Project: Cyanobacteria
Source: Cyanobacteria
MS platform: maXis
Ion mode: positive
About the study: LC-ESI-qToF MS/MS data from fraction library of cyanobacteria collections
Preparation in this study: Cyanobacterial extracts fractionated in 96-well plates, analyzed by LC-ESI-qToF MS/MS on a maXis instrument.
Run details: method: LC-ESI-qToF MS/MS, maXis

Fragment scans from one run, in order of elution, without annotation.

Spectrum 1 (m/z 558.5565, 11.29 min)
558.554	100
226.951	15
320.856	13
379.933	12
555.857	11
120.986	11
268.967	11
463.492	10
556.721	10
292.117	9
298.923	9
492.509	9
526.326	9
500.283	9
321.863	9
200.951	8
555.355	8
230.929	8
307.895	8
357.140	8
525.833	8
354.889	7
556.567	7
352.893	6

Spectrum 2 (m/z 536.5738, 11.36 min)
536.572	100
284.291	19
285.299	11
95.090	10
534.548	7
227.070	7
533.832	7
294.940	6
465.226	6
284.342	6
256.261	5
533.332	5
381.808	5
492.561	5
520.585	5
338.339	5
257.072	5
461.214	5
362.921	5
399.287	5
318.783	5
326.337	5
356.132	4
230.927	4
354.380	4
366.913	4
491.779	4
268.294	4

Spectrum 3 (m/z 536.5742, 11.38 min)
536.572	100
520.581	10
284.292	9
264.931	8
395.285	8
380.402	7
470.356	7
533.836	7
361.793	7
309.195	6
377.291	6
373.239	6
256.261	6
257.266	6
258.283	6
438.501	6
534.573	6
248.924	6
489.800	6
336.938	5
382.412	5
441.295	5
465.524	5
493.543	5
282.317	5
452.824	5
528.872	5
374.232	5

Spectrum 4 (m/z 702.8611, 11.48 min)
227.060	100
431.123	67
159.043	33
363.103	33
499.137	28
295.079	15
567.165	11
494.810	9
619.807	9
228.068	8
568.165	8
699.330	8
473.142	8
700.813	8
432.148	7
569.779	7
293.347	7
291.335	7
569.654	7
573.664	7
699.950	6
259.258	6
295.222	6
432.119	6
500.152	6
700.861	6
379.075	6
501.142	6

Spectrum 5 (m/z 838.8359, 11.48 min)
227.061	100
431.122	43
567.163	29
499.144	15
363.106	14
703.206	12
635.199	12
432.122	9
159.041	9
229.065	9
295.083	8
568.169	8
303.301	7
494.811	7
364.106	7
216.256	7
228.062	7
635.246	6
326.288	6
171.056	6
758.074	6
337.239	6
382.393	6
177.196	6
355.061	6
291.335	5
380.989	5
259.258	5

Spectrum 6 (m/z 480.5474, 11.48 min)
438.724	100
439.352	94
441.514	81
411.400	74
121.040	65
275.177	62
442.507	61
477.726	61
444.082	55
478.758	54

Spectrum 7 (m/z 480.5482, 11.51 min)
441.518	100
478.777	84
181.037	73
477.725	72
159.043	66
277.059	66
227.065	65
163.024	62
172.200	56
180.133	56
349.054	54
440.473	49

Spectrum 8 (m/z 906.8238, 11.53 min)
227.060	100
635.181	61
771.228	35
363.104	34
703.206	33
431.127	33
903.995	21
567.162	20
839.241	16
159.040	15
499.147	14
495.801	11
904.989	11
228.062	10
704.198	9
345.395	8
431.200	8
772.226	8
301.013	7
769.604	7
472.491	7
773.243	7
582.594	7
636.185	7
867.100	7
160.046	7
565.524	7
199.049	7

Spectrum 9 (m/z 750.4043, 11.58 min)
709.723	100
711.723	71
710.726	48
712.725	26
713.729	7
227.062	7
363.095	3
748.195	3
747.214	3
748.219	2
747.909	2
695.705	2
494.812	2

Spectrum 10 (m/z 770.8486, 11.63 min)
227.060	100
499.137	45
431.111	37
363.103	27
473.300	23
567.159	21
635.184	16
569.159	15
417.216	14
295.079	13
361.123	13
229.069	13
500.146	12
301.154	11
706.988	11
235.257	10
120.006	10
418.226	10
105.119	10
500.199	9
602.055	9
709.467	9
147.183	9
177.062	9
265.322	9
369.239	8
474.324	8
257.321	8

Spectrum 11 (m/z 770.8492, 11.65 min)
227.060	100
499.144	53
431.123	42
567.160	29
361.122	18
363.102	17
473.296	16
159.039	14
147.191	13
568.168	12
417.211	12
635.177	11
498.731	11
159.065	11
195.100	10
433.123	9
632.577	9
295.080	9
513.574	9
228.062	8
703.196	8
345.333	8
148.192	8
603.693	8
705.210	8
229.073	8
768.719	8
435.164	7

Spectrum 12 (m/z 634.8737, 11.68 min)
227.060	100
431.122	59
159.040	47
363.100	41
499.139	13
228.064	11
364.106	9
295.083	9
254.284	8
631.865	8
407.458	8
492.782	7
567.171	7
252.999	6
355.415	6
536.831	6
159.019	6
293.103	6
380.126	6
536.877	6
243.046	6
598.684	6
482.758	6
632.756	6
176.194	6
358.394	6
631.758	5
484.982	5

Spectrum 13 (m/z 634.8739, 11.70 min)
227.060	100
363.100	81
431.121	73
159.040	23
432.127	13
499.140	13
295.082	9
228.065	7
494.808	7
568.203	6
631.859	6
631.760	5
632.839	5
482.754	5
431.437	5
125.935	5
567.691	5
123.149	5
398.387	5
421.423	5
233.258	4
46.960	4
163.018	4
91.018	4
500.144	4
366.108	4
389.045	4
599.175	4

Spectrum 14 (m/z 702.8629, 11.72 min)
431.122	100
227.062	67
499.145	34
363.102	29
567.163	23
159.041	21
345.325	11
295.082	10
432.126	9
500.149	8
568.172	7
635.185	7
401.415	6
700.950	6
346.351	5
228.064	5
619.785	4
305.245	4
177.784	4
362.311	4
404.343	4
436.241	4
494.804	4
433.158	4
470.317	4
507.458	4
289.233	3
499.213	3

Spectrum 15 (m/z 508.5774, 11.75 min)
506.810	100
227.060	91
506.772	91
234.007	62
227.097	61
287.264	57
443.088	56
244.053	54
159.037	51
363.979	51
440.372	47
474.523	47
272.074	46
345.107	46
371.059	46
505.589	46
307.039	45
451.733	44
504.301	44
494.770	43
363.114	41
473.708	40
437.369	37
371.340	36

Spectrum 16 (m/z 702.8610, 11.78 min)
227.005	100
431.015	68
363.010	48
159.001	42
228.008	37
499.024	22
295.006	17
567.024	17
289.166	15
305.155	15
233.095	12
345.241	12
592.437	11
500.046	10
365.269	10
401.327	10
567.117	9
361.226	9
432.024	9
213.085	8
569.530	8
699.795	8
548.613	8
584.696	8
699.155	8
148.153	8
137.073	7
267.147	7

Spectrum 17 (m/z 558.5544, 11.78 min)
227.005	100
556.572	93
556.478	80
302.280	78
555.014	78
471.462	73
420.986	70
555.482	70
422.998	67
555.681	62
125.162	60
284.877	60
546.963	60
555.375	58
352.984	50
216.969	48

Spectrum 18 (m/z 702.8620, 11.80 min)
430.912	100
226.950	90
158.963	82
362.921	44
431.916	17
345.164	16
294.939	14
379.138	13
289.095	12
402.260	12
498.894	11
430.981	11
348.081	11
361.136	10
566.902	10
499.910	10
109.078	9
147.124	9
159.965	9
430.032	8
700.649	8
125.839	8
161.127	8
305.079	8
640.161	8
135.094	7
308.174	7
406.330	7

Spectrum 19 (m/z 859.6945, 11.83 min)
859.698	100
449.282	32
575.424	25
226.960	22
181.047	19
252.868	18
461.360	18
604.463	15
573.480	15
417.297	13
856.570	13
519.364	13
617.495	13
562.423	12
603.454	12
430.917	12
437.352	12
715.581	12
243.945	11
255.175	11
282.105	11
406.327	11
136.117	11
305.170	11
686.982	11
160.967	11
535.287	10
780.690	10

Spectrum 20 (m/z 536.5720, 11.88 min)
226.978	100
341.395	100
284.325	97
534.602	86
441.366	71
469.379	67
533.406	67
483.592	66
494.865	63
529.428	63
533.883	63
312.333	60
326.389	60
254.311	59
492.599	58
493.602	56
162.958	55
284.849	55
402.267	55
282.342	53
320.900	52
255.318	51
475.392	51
534.874	51
534.428	49
314.387	48
401.999	48
471.871	48

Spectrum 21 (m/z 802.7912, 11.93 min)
226.951	100
430.909	28
158.968	19
362.934	17
737.505	15
488.802	13
702.864	13
566.974	12
436.841	12
385.232	11
431.909	11
498.898	11
800.634	11
122.101	11
499.903	10
713.587	10
432.907	10
786.596	10
527.410	9
439.316	9
532.464	9
798.756	9
456.871	9
570.876	9
547.411	8
692.754	8
726.670	8
736.911	8

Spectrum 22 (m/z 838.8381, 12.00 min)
227.006	100
567.021	45
703.039	40
431.016	29
363.012	19
159.000	15
295.011	14
499.019	12
635.023	11
249.245	7
91.002	7
228.013	7
246.215	6
317.281	6
771.032	6
297.283	6
346.325	6
185.162	6
175.165	6
289.272	6
583.566	6
175.125	6
177.178	6
636.030	5
293.015	5
610.977	5
291.256	5
331.314	5

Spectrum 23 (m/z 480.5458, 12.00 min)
256.323	100
441.409	89
229.287	76
442.384	65
441.243	61
216.967	56
439.235	42

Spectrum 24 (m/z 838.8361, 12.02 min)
227.060	100
567.160	42
363.102	32
431.126	22
703.198	18
635.183	17
499.138	14
686.776	11
175.209	10
159.041	9
771.224	8
364.108	8
704.214	8
146.188	8
705.214	8
529.051	7
773.238	7
804.689	7
776.073	6
295.083	6
365.450	6
548.705	6
564.533	6
837.016	6
162.094	6
703.298	6
243.052	5
432.134	5

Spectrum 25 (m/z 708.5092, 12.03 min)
495.503	100
551.595	66
663.774	65
496.509	39
664.775	33
439.416	32
607.677	26
665.787	25
227.057	19
641.476	12
552.599	12
705.154	11
497.507	10
338.094	9
167.096	9
553.602	7
607.760	7
180.159	7
705.817	7
552.522	7
608.690	7
645.890	7
668.771	7
489.038	7
497.363	7
361.306	7
595.241	7
632.848	6

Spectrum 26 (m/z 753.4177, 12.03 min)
685.766	100
686.771	51
711.724	49
709.724	39
710.724	25
712.727	20
687.773	13
227.065	13
363.106	9
751.878	7
713.733	7
694.690	7
695.708	7
431.126	6
709.176	5
322.311	5
94.110	5
159.040	5
389.040	5
686.935	5
696.646	5
487.415	5
749.866	5
704.806	4
487.213	4
717.347	4
551.591	4
135.070	4

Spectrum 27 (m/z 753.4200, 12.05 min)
685.766	100
686.769	43
709.724	19
711.727	15
710.729	12
687.784	12
713.734	7
227.061	7
712.728	6
695.694	5
447.132	3
751.874	3
227.226	3
435.090	3
457.071	3
635.194	3
686.459	3
684.556	3
685.998	3
686.865	3
499.110	3
282.961	3
159.040	3
256.244	3
597.176	3
693.723	3
479.196	2
687.283	2

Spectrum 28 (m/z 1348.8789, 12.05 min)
685.768	100
686.772	46
687.775	13
688.777	4
227.066	2

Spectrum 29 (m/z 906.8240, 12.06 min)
227.061	100
904.007	27
159.038	23
771.235	22
567.175	18
885.975	18
363.103	16
905.010	15
635.181	15
886.981	12
295.084	11
703.199	11
826.923	10
431.119	10
228.062	10
503.488	9
854.919	9
244.061	8
825.927	8
591.551	8
887.982	7
707.211	7
315.390	7
827.947	7
853.924	7
250.291	7
446.067	7
301.327	6

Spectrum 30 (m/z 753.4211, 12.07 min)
685.764	100
686.768	59
711.720	18
709.719	15
687.769	13
710.723	9
712.730	8
227.059	6
159.038	4
236.262	4
251.081	4
709.870	3
720.839	3
726.814	3
693.695	3
94.121	3
588.021	3
711.811	3
688.441	3
147.188	3
312.082	3
315.305	3
687.031	3
340.047	2
504.121	2
647.165	2
94.106	2
411.067	2

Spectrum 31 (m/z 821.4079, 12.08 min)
685.766	100
686.769	59
161.184	23
162.202	18
227.061	18
687.773	12
482.972	8
227.091	7
443.091	7
163.206	6
688.937	6
431.120	6
682.119	6
160.194	6
728.830	6
567.156	6
159.046	6
311.182	6
499.145	6
726.800	6
489.020	5
553.434	5
653.038	5
157.172	5
158.174	5
319.376	5
421.097	5
673.309	5

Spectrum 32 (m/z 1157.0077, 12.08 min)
494.802	100
495.806	37
363.097	17
227.059	13
499.141	13
496.809	8
295.084	7
685.763	6
907.276	5
159.038	5
431.120	5
567.156	4
421.277	4
500.146	4
327.031	4
496.741	4
501.349	4
495.544	4
1043.796	4
494.946	4
491.100	3
979.303	3
1043.339	3
421.089	3
490.483	3
515.055	3
625.148	3
497.816	3

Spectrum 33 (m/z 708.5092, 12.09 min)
663.773	100
664.776	67
495.504	62
551.595	36
552.595	29
496.507	22
607.681	22
439.413	13
665.786	13
497.513	10
705.828	9
609.690	8
666.778	8
227.061	7
440.422	6
706.982	6
687.814	6
608.682	5
388.779	5
383.318	5
186.214	5
431.122	5
494.154	4
662.900	4
567.175	4
706.158	4
295.081	4
439.478	4

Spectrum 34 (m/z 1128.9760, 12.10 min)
466.760	100
467.760	30
468.764	10
227.062	8
431.120	7
159.041	6
685.766	6
301.362	4
447.102	4
363.103	4
472.353	4
1040.359	4
243.045	4
432.143	4
515.146	4
805.224	4
437.389	3
489.109	3
1003.096	3
266.098	3
703.188	3
794.842	3
801.209	3
295.108	3
364.110	3
499.150	3
663.761	3
761.177	3

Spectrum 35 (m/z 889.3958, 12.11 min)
227.061	100
431.119	18
159.044	15
363.102	14
465.451	10
228.073	10
395.398	10
801.242	10
146.185	9
249.910	9
539.505	9
173.977	9
404.287	9
719.841	9
591.541	8
225.248	8
229.063	8
435.103	8
223.255	8
341.198	8
370.392	8
687.758	8
692.229	8
693.099	8
785.006	8
886.017	8
607.608	8
720.802	8

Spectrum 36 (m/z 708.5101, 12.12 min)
663.775	100
495.505	57
664.779	46
551.597	35
439.417	23
607.683	20
496.510	12
383.329	9
706.976	8
665.777	8
552.595	7
608.691	7
227.062	7
175.021	6
363.101	6
687.832	6
666.779	5
583.196	4
690.843	4
705.479	4
433.125	4
553.611	4
663.875	4
706.134	4
405.115	4
258.986	4
307.249	4
440.421	3

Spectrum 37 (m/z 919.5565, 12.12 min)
591.542	100
227.057	84
832.957	65
503.487	58
901.983	56
504.484	50
531.494	49
833.973	49
685.777	42
263.255	40
465.460	38
877.005	37
363.098	37
815.932	37
431.116	35
833.934	35
441.514	34
678.630	33
175.016	32
537.484	32
492.459	32
877.998	32
574.513	31
592.546	31
499.138	29
904.018	27
143.004	26
448.466	26

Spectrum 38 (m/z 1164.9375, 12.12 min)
685.770	100
686.769	43
227.060	13
499.142	11
687.772	10
363.104	9
508.790	8
431.126	7
506.817	5
682.839	5
500.157	5
726.815	5
856.209	4
159.043	4
228.066	4
537.041	4
555.288	4
666.098	4
736.582	4
577.560	4
703.854	4
496.823	4
498.760	4
691.717	4
1093.801	4
683.750	4
772.242	4
499.658	4

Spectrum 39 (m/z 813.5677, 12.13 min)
146.188	100
535.533	64
147.191	40
534.524	28
227.063	24
148.186	20
295.095	15
266.329	14
149.177	13
536.537	13
151.194	12
664.773	12
144.948	10
609.171	10
80.102	10
614.652	10
740.027	10
148.168	9
676.953	9
771.274	9
687.775	9
812.032	9
147.164	9
295.262	9
134.144	8
789.493	8
283.183	8
299.055	8

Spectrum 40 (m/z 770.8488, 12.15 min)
227.060	100
159.040	52
431.123	45
499.143	45
635.182	20
567.159	17
363.102	11
108.130	11
473.301	10
567.219	10
263.251	10
500.144	10
705.217	9
441.471	8
228.067	7
265.254	7
528.489	7
287.295	7
594.159	7
466.762	7
258.092	6
295.085	6
754.956	6
109.131	6
228.093	6
301.351	6
494.792	6
499.217	6

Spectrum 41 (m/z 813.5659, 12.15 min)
146.188	100
535.529	94
534.521	38
536.531	33
227.060	33
537.544	24
147.192	19
159.040	16
150.199	15
676.973	13
363.098	12
518.559	12
685.769	12
809.914	11
147.178	11
609.313	10
335.299	10
93.888	9
543.194	9
759.937	9
533.085	9
536.580	9
151.159	8
243.046	8
466.874	8
647.886	8
744.871	8
151.200	8

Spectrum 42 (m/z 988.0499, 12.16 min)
480.748	100
508.790	96
481.744	51
227.063	47
509.801	26
567.164	24
363.099	22
591.547	22
510.798	18
502.735	18
503.737	15
986.209	15
986.127	15
525.076	15
482.759	14
479.580	12
984.501	12
869.983	11
431.117	10
789.246	10
635.541	10
760.963	10
503.496	10
507.278	10
719.718	10
243.050	9
527.496	9
575.537	9

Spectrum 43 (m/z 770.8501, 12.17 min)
227.060	100
499.138	73
431.123	52
159.042	40
363.097	40
567.160	34
500.147	32
635.193	22
228.064	15
691.071	13
263.253	11
46.947	10
121.044	10
333.362	10
767.846	9
109.135	9
659.300	9
597.784	9
103.062	8
235.251	8
433.118	8
659.899	8
685.764	8
289.248	8
355.033	8
759.019	8
767.726	8
768.824	8

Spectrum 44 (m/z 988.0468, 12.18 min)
480.743	100
508.789	86
481.750	46
227.061	37
986.192	33
509.794	32
363.097	18
243.044	18
874.677	15
503.735	14
227.178	11
526.504	10
703.222	10
801.112	10
431.118	10
625.122	10
856.235	9
159.037	9
710.549	9
321.354	9
499.137	9
244.056	9
549.857	9
870.962	9
256.109	8
483.774	8
510.791	8
331.342	8

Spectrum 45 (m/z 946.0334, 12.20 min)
466.759	100
467.758	33
227.061	23
480.750	16
468.765	12
441.514	12
943.979	10
700.615	10
943.001	10
263.257	9
675.967	8
367.081	8
803.858	8
847.769	7
214.225	7
296.083	7
515.475	7
666.600	7
437.435	6
526.481	6
699.612	6
455.403	6
673.837	6
747.431	6
159.034	6
469.229	6
295.079	6
489.544	6

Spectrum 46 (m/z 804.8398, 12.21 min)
146.187	100
227.059	30
567.160	14
431.111	13
635.186	12
801.923	11
499.151	10
363.106	10
803.097	10
374.402	8
735.850	7
397.030	7
717.865	6
431.134	6
715.935	6
240.150	6
293.219	6
296.306	6
229.063	6
364.104	6
658.922	6
732.985	5
636.194	5
572.770	5
802.059	5
771.214	5
800.842	5
500.148	5

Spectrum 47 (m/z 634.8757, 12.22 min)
227.060	100
363.102	79
431.121	72
159.040	29
499.141	21
364.105	9
295.082	8
433.135	8
567.159	7
500.145	6
632.887	5
432.124	5
632.740	5
361.086	4
525.841	4
365.766	4
599.708	4
632.685	4
600.195	4
632.843	4
534.707	4
123.152	4
435.102	4
273.089	3
569.666	3
301.320	3
231.044	3
571.650	3

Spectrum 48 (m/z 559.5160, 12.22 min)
159.039	100
557.763	96
556.816	92
354.073	64
363.094	63
499.149	61
217.029	60
285.091	58
529.623	56
493.357	54
557.807	53
422.099	51
480.740	50
108.029	49
418.870	49
557.708	46
227.059	44
557.364	36

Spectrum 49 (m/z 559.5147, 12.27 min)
557.799	100
227.059	89
556.810	86
557.622	69
217.021	67
491.156	65
525.570	62
489.098	59
557.101	59
285.051	58
556.594	57
295.090	56
219.036	54
374.070	52
455.189	52
175.189	51
544.814	51
159.040	49
524.772	49
556.711	49
277.302	48
527.590	48
557.712	48
353.069	47
424.264	47
301.343	46
489.314	46
553.222	46

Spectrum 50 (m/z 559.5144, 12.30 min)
557.744	100
353.082	97
493.348	77
280.324	75
473.234	71
217.034	67
231.037	66
355.081	66
227.059	59
557.824	56
557.618	48

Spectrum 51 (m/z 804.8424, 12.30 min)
146.188	100
227.060	26
635.180	26
363.101	21
159.042	17
567.150	15
499.143	15
802.047	14
802.009	12
803.102	12
471.551	11
229.060	11
734.003	11
399.349	10
353.103	10
273.319	10
397.426	9
803.018	9
549.604	9
147.192	9
276.342	9
243.044	9
431.123	9
573.440	9
295.068	8
279.332	8
573.393	8
636.169	8
